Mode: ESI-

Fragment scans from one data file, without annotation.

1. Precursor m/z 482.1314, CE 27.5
m/z (Th),INTENSITY
61.9871,999
151.0394,519
419.1352,387
257.0821,332
420.1385,47
447.0939,46
300.0270,40
109.0291,36

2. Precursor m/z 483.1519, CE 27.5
m/z (Th),INTENSITY
59.0126,999

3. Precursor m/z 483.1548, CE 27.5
m/z (Th),INTENSITY
96.9591,999
98.0238,65
221.0458,51

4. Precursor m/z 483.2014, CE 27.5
m/z (Th),INTENSITY
423.2242,999
71.0127,499
101.0233,427
447.0952,415
59.0126,399
291.1815,309
300.0289,299
113.0234,251
125.0240,240
85.0282,223
168.0054,187
301.0351,183
73.0283,175
483.2025,162
61.9871,160
96.9588,141
271.0249,140
89.0234,132
306.0776,121
161.0448,111
152.9948,106
78.9579,99

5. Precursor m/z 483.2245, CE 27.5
m/z (Th),INTENSITY
111.0079,999
173.0087,535
154.9980,132
85.0284,83
72.9920,55
439.3237,42

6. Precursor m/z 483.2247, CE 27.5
m/z (Th),INTENSITY
111.0079,999
173.0087,511
154.9981,136
85.0285,95
72.9920,42
191.0561,31

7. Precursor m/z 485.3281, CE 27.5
m/z (Th),INTENSITY
485.3286,999
59.0126,16
89.0234,13
149.0450,10
71.0127,9
101.0234,5
441.3048,5

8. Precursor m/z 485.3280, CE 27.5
m/z (Th),INTENSITY
485.3281,999

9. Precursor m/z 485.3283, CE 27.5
m/z (Th),INTENSITY
485.3281,999
70.0211,7

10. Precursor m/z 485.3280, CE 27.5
m/z (Th),INTENSITY
485.3282,999
439.3235,6

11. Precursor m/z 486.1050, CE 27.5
m/z (Th),INTENSITY
486.1050,999
299.0200,891
448.0974,610
271.0251,414
301.0327,402
339.0388,398
340.0464,276
300.0270,255
446.0865,227
272.0300,224
151.0030,216
302.0385,216
322.0362,165
324.0517,155
323.0437,136
178.9981,118
255.0297,105
294.0420,92
256.0342,76
313.0363,74
243.0301,72
419.0992,71

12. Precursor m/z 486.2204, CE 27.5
m/z (Th),INTENSITY
61.9871,999
